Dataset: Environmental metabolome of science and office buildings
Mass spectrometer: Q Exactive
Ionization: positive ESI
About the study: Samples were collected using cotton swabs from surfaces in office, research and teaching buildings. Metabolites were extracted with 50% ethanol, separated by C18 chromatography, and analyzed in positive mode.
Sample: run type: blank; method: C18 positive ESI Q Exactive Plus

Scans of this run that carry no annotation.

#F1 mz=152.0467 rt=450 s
88.0041, 272
89.0018, 70
97.0094, 121
100.0141, 56
111.0200, 999
112.0177, 272
115.9639, 62

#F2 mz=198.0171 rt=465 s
74.9374, 77
91.0541, 322
115.9639, 999
133.9744, 600
151.0385, 62
156.9904, 742

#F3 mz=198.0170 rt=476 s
74.9374, 81
91.0541, 486
115.9639, 999
133.9745, 482
151.0383, 79
156.9904, 568

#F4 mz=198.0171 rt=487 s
74.9375, 61
91.0541, 367
115.9639, 999
133.9745, 620
151.0389, 52
156.9904, 785

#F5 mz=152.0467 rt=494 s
78.9986, 41
88.0041, 382
89.0017, 108
97.0094, 114
100.0140, 66
111.0200, 999
112.0176, 261
115.9638, 90
133.9743, 52
138.9797, 49

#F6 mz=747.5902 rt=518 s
151.8855, 7
252.8757, 8
261.3220, 8
278.9974, 8
302.6910, 8
406.2995, 9
407.2941, 50
441.3364, 8
481.3311, 45
500.1166, 8
527.5870, 8
671.9248, 9
747.5906, 999

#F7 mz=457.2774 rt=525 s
116.0524, 40
149.0593, 42
457.2764, 999

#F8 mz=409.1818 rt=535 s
57.0701, 452
59.9904, 163
89.0598, 48
116.0527, 841
172.1151, 999
173.1189, 53
204.0871, 207
250.1775, 41
257.0438, 261
368.3863, 47

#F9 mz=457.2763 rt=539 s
57.0702, 19
59.0603, 19
89.0598, 25
115.0754, 21
115.9638, 20
457.2764, 999

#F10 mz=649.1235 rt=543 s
69.9940, 306
123.0087, 53
198.1326, 59
273.6993, 57
504.0945, 55
571.8341, 65
588.6135, 65
649.1216, 999

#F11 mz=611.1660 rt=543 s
91.0573, 301
114.0734, 115
223.0630, 166
225.0427, 97
255.2320, 175
283.2627, 999
284.2664, 162
285.0093, 205
299.0602, 94
311.2935, 347
312.2960, 78
355.0694, 352
359.0271, 83
371.0998, 96

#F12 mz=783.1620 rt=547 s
71.0069, 42
167.9591, 38
181.0654, 36
184.0725, 61
494.2651, 41
586.8330, 45
634.9764, 39
663.8941, 40
761.5247, 45
771.6298, 41
783.1644, 999

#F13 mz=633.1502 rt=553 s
91.0409, 21
213.1109, 25
335.3113, 26
358.0719, 23
511.1345, 23
548.9016, 24
584.8680, 24
633.1499, 999

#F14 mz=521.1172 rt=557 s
91.0573, 146
167.0552, 205
223.0637, 763
225.0425, 714
226.0432, 105
227.0221, 46
281.0518, 120
299.0613, 999
300.0618, 213
301.0608, 91
322.0759, 80

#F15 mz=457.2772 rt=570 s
57.0700, 16
115.0751, 14
169.0019, 13
205.1731, 11
418.2866, 13
457.2762, 999

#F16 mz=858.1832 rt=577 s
91.0573, 62
114.0735, 24
115.0760, 17
223.0638, 20
225.0423, 17
288.0047, 15
300.0609, 26
301.0601, 80
356.0669, 16
357.0683, 21
358.0662, 21
431.0833, 23
821.1267, 18
858.1835, 999

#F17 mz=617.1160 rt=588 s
91.0572, 58
225.0415, 18
225.0609, 60
226.0419, 23
227.0400, 27
299.0600, 42
300.0621, 44
301.0578, 108
302.0596, 75
303.0565, 52
357.0671, 54
358.0666, 46
359.0657, 26
617.1174, 999

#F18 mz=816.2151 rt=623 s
73.0467, 179
91.0573, 909
114.0732, 463
167.0553, 467
225.0430, 240
239.0947, 519
285.0093, 420
299.0610, 871
300.0615, 261
355.0695, 999
356.0704, 324
359.0271, 243
373.0811, 149
415.0363, 145

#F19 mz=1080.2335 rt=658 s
84.0860, 15
89.0599, 21
91.0577, 20
114.0732, 26
283.2633, 31
300.0601, 21
345.1508, 14
409.3007, 16
654.2431, 20
1080.2386, 999

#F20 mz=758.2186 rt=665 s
73.0468, 149
91.0573, 546
114.0732, 240
149.0447, 131
167.0552, 431
225.0427, 181
239.0946, 289
285.0084, 114
299.0612, 999
300.0622, 124
344.9752, 139
355.0691, 137
359.0279, 391
415.0360, 115

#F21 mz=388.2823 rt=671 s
56.9094, 21
60.0473, 22
90.9763, 23
184.8892, 32
293.2889, 21
358.1917, 49
359.1944, 24
360.1985, 41
388.2814, 999

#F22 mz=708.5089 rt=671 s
57.0701, 75
327.0781, 41
383.1398, 233
384.1439, 47
439.2029, 540
440.2067, 137
495.2654, 999
496.2688, 250
551.3279, 466
552.3309, 125
607.3904, 266
608.3897, 70
663.4529, 233
664.4573, 94

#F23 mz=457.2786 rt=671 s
64.9775, 11
70.8984, 19
83.9698, 10
89.0592, 11
368.8592, 11
457.2768, 999

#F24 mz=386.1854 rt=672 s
358.1909, 999
359.1936, 198

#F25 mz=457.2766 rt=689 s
64.9608, 20
195.9109, 18
440.2038, 21
457.2761, 999

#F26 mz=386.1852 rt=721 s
358.1909, 999
359.1945, 162
386.1833, 82

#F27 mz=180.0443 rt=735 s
56.9650, 999
72.9371, 122
97.9913, 486
111.9682, 355
113.9636, 559
116.0018, 266
116.9718, 913
129.9788, 174
131.9742, 276
139.0178, 110
139.9637, 95
139.9877, 659
154.9900, 163
157.9738, 126
